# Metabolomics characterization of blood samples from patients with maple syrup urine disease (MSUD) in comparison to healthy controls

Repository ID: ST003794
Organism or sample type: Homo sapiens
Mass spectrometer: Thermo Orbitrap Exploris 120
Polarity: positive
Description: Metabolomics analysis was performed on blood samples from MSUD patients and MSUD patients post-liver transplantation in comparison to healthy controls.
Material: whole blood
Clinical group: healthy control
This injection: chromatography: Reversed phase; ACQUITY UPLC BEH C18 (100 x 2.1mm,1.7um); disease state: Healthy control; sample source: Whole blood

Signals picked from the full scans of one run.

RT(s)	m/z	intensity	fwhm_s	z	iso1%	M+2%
101	251.1853	6.2e5	3	-	-	-
101	620.3221	5.7e5	3	-	-	-
101	932.9421	5.1e5	3	-	-	-
101	590.3086	4.6e5	5	-	-	-
101	342.1676	3.9e5	2	-	-	-
101	337.1048	3.6e5	2	-	-	-
101	329.1596	3.6e5	8	-	-	-
101	281.1386	3.4e5	6	-	-	-
101	243.1228	3.1e5	6	-	-	-
101	558.2481	3.0e5	5	-	-	-
101	155.1067	2.7e5	9	-	-	-
101	642.3065	2.4e5	2	-	-	-
101	447.1779	2.3e5	5	-	-	-
102	474.2267	6.4e5	4	-	-	-
102	260.1493	3.9e5	4	-	-	-
102	137.1326	3.3e5	2	-	-	-
102	262.1472	2.8e5	2	-	-	-
102	199.0965	2.2e5	2	-	-	-
102	431.2039	6.5e5	5	-	-	-
102	227.1278	6.2e5	8	-	-	-
102	407.2042	5.3e5	9	-	-	-
102	273.1670	3.7e5	3	-	-	-
102	463.2302	3.7e5	6	-	-	-
102	426.2484	3.6e5	6	-	-	-
102	213.1597	3.4e5	2	-	-	-
102	222.0761	2.9e5	2	-	-	-
102	115.9643	2.9e5	12	-	-	-
102	246.2427	2.2e5	2	-	-	-
102	441.2460	1.3e6	4	-	-	-
102	476.2424	1.1e6	3	1	24	-
102	301.1183	9.5e5	4	-	-	-
102	576.2938	7.7e5	6	-	-	-
102	251.1027	7.2e5	3	-	-	-
102	435.2352	5.3e5	5	-	-	-
102	456.3321	4.4e5	2	-	-	-
102	550.3140	4.2e5	7	-	-	-
102	255.1229	3.7e5	5	-	-	-
102	123.0555	3.6e5	9	-	-	-
102	179.1066	3.5e5	8	-	-	-
102	457.2197	3.2e5	3	-	-	-
102	195.1016	3.1e5	9	-	-	-
102	316.1576	2.8e5	3	-	-	-
102	251.1281	2.5e5	9	-	-	-
102	458.3477	2.4e5	2	-	-	-
102	201.1121	1.9e5	2	-	-	-
103	409.2198	1.1e6	4	1	25	-
103	548.2623	8.9e5	5	1	31	-
103	433.2196	6.6e5	5	-	-	-
103	566.3090	5.5e5	6	-	-	-
103	404.2642	5.3e5	5	-	-	-
103	461.1261	5.2e5	3	2	65	-
103	240.0867	5.0e5	3	-	-	-
103	425.2148	4.5e5	9	-	-	-
103	314.2326	4.4e5	2	-	-	-
103	209.1172	3.9e5	7	-	-	-
103	288.1805	3.5e5	6	-	-	-
103	488.2419	3.4e5	2	-	-	-
103	648.3164	3.2e5	2	-	-	-
103	316.1755	3.2e5	6	-	-	-
103	339.1416	2.5e5	2	-	-	-
103	334.1861	2.2e5	8	-	-	-
103	526.2580	2.0e5	2	-	-	-
103	213.1121	4.4e5	6	-	-	-
103	257.1384	3.4e5	5	-	-	-
103	650.3321	3.3e5	3	-	-	-
103	602.3106	2.9e5	3	-	-	-
103	411.2374	2.7e5	8	-	-	-
103	616.2900	2.6e5	2	-	-	-
103	524.2623	2.4e5	2	-	-	-
103	385.2584	2.2e5	16	-	-	-
103	594.2682	2.1e5	3	-	-	-
103	332.1704	1.8e5	4	-	-	-
103	274.1649	7.4e5	4	-	-	-
103	580.3253	4.6e5	5	-	-	-
103	199.1693	4.5e5	4	-	-	-
103	355.1361	3.0e5	3	-	-	-
103	242.1023	2.8e5	3	-	-	-
103	181.0859	2.7e5	10	-	-	-
103	463.3298	2.5e5	2	-	-	-
103	577.2974	2.3e5	7	-	-	-
103	304.1755	2.2e5	5	-	-	-
103	413.2534	1.7e5	3	-	-	-
103	316.2482	3.7e5	2	-	-	-
103	387.2377	3.7e5	4	-	-	-
103	153.0910	2.9e5	6	-	-	-
103	425.1939	2.9e5	4	-	-	-
103	165.0910	2.8e5	6	-	-	-
103	272.1494	2.5e5	3	-	-	-
103	554.3469	2.3e5	2	-	-	-
103	177.0910	1.7e5	8	-	-	-
103	100.0760	1.7e5	3	-	-	-
103	444.2592	1.6e5	1	-	-	-
104	235.0925	1.3e6	11	-	-	-
104	578.3094	8.6e5	8	-	-	-
104	672.3165	7.0e5	4	1	38	-
104	674.3327	3.4e5	4	-	-	-
104	428.2640	3.4e5	6	-	-	-
104	345.2271	3.2e5	5	-	-	-
104	279.1198	2.3e5	2	-	-	-
104	279.2067	2.2e5	2	-	-	-
104	153.0546	1.5e5	2	-	-	-
104	349.2008	5.2e5	10	-	-	-
104	269.1386	4.8e5	6	-	-	-
104	309.2271	4.2e5	3	-	-	-
104	141.0911	3.7e5	6	-	-	-
104	193.1223	3.2e5	10	-	-	-
104	227.1754	3.1e5	2	-	-	-
104	127.1119	2.9e5	6	-	-	-
104	383.2060	2.8e5	8	-	-	-
104	291.1954	2.7e5	12	-	-	-
104	207.1591	2.1e5	4	-	-	-
104	331.2092	2.0e5	2	-	-	-
104	177.0870	1.8e5	1	-	-	-
104	367.2106	7.2e5	8	-	-	-
104	211.1329	5.6e5	10	-	-	-
104	109.1014	4.6e5	4	-	-	-
104	327.2166	4.6e5	6	-	-	-
104	255.1128	4.1e5	7	-	-	-
104	239.1279	4.0e5	7	-	-	-
104	512.2985	3.8e5	7	-	-	-
104	532.2670	3.7e5	7	-	-	-
104	345.1364	3.5e5	3	-	-	-
104	271.1542	2.6e5	9	-	-	-
104	163.1329	2.4e5	2	-	-	-
104	286.1649	2.3e5	5	-	-	-
104	295.1540	2.1e5	5	-	-	-
104	409.1831	1.7e5	3	-	-	-
104	199.1329	1.5e5	1	-	-	-
104	604.3266	1.2e6	4	-	-	-
104	632.3213	8.1e5	5	1	35	-
104	146.0601	3.7e5	3	-	-	-
104	357.2060	3.7e5	9	-	-	-
104	223.1329	3.3e5	10	-	-	-
104	339.1801	2.2e5	7	-	-	-
104	346.1860	2.1e5	6	-	-	-
105	377.2313	4.9e5	14	-	-	-
105	437.2510	4.6e5	4	-	-	-
105	302.1962	4.3e5	6	-	-	-
105	167.1067	3.6e5	7	-	-	-
105	343.2115	3.6e5	12	-	-	-
105	430.2799	3.5e5	11	-	-	-
105	197.1172	3.2e5	9	-	-	-
105	196.0968	2.7e5	4	-	-	-
105	331.1289	2.5e5	3	-	-	-
105	417.2484	2.3e5	4	-	-	-
105	494.1923	2.2e5	1	-	-	-
105	279.1595	1.7e5	2	-	-	-
105	308.2071	1.7e5	3	-	-	-
105	301.1647	1.7e5	4	-	-	-
105	274.2741	9.4e5	3	-	-	-
105	439.2302	9.2e5	6	1	31	-
105	510.2828	8.5e5	4	1	26	-
105	363.2165	5.2e5	8	-	-	-
105	606.3429	4.3e5	3	-	-	-
105	331.1903	3.3e5	8	-	-	-
105	455.2043	3.3e5	6	-	-	-
105	374.2173	3.1e5	7	-	-	-
105	285.1697	3.0e5	5	-	-	-
105	494.2515	3.0e5	4	-	-	-
105	269.1748	2.7e5	11	-	-	-
105	365.1952	2.7e5	9	-	-	-
105	171.1492	2.6e5	11	-	-	-
105	224.1708	2.6e5	2	-	-	-
105	381.1890	2.3e5	6	-	-	-
105	185.1172	2.2e5	5	-	-	-
105	290.1961	2.1e5	4	-	-	-
105	216.1958	2.1e5	2	-	-	-
105	418.2436	2.0e5	8	-	-	-
105	233.1762	1.8e5	2	-	-	-
105	351.1782	1.7e5	5	-	-	-
105	84.0809	1.5e5	2	-	-	-
105	393.2251	1.1e6	5	-	-	-
105	180.0655	5.3e5	4	-	-	-
105	402.2486	4.9e5	7	-	-	-
105	110.5219	4.7e5	5	-	-	-
105	100.5102	4.7e5	17	-	-	-
105	432.2955	3.7e5	4	-	-	-
105	605.3300	3.7e5	4	-	-	-
105	174.0122	3.7e5	8	-	-	-
105	352.2198	3.6e5	8	-	-	-
105	232.1366	3.3e5	3	-	-	-
105	332.2067	3.3e5	6	-	-	-
105	360.2017	2.6e5	5	-	-	-
105	390.2850	2.4e5	6	-	-	-
105	397.2220	2.4e5	8	-	-	-
105	327.1804	2.2e5	8	-	-	-
105	458.2749	2.1e5	11	-	-	-
105	309.1697	2.0e5	7	-	-	-
105	408.2374	1.9e5	5	-	-	-
105	574.3122	1.8e5	4	-	-	-
105	302.1599	1.7e5	4	-	-	-
106	346.0094	8.9e5	14	-	-	-
106	415.2090	4.4e5	6	-	-	-
106	309.2061	4.1e5	15	-	-	-
106	283.1541	3.8e5	8	-	-	-
106	395.2422	3.6e5	8	-	-	-
106	379.2477	3.5e5	9	-	-	-
106	265.1437	2.6e5	7	-	-	-
106	320.2068	2.4e5	5	-	-	-
106	355.2478	2.2e5	4	-	-	-
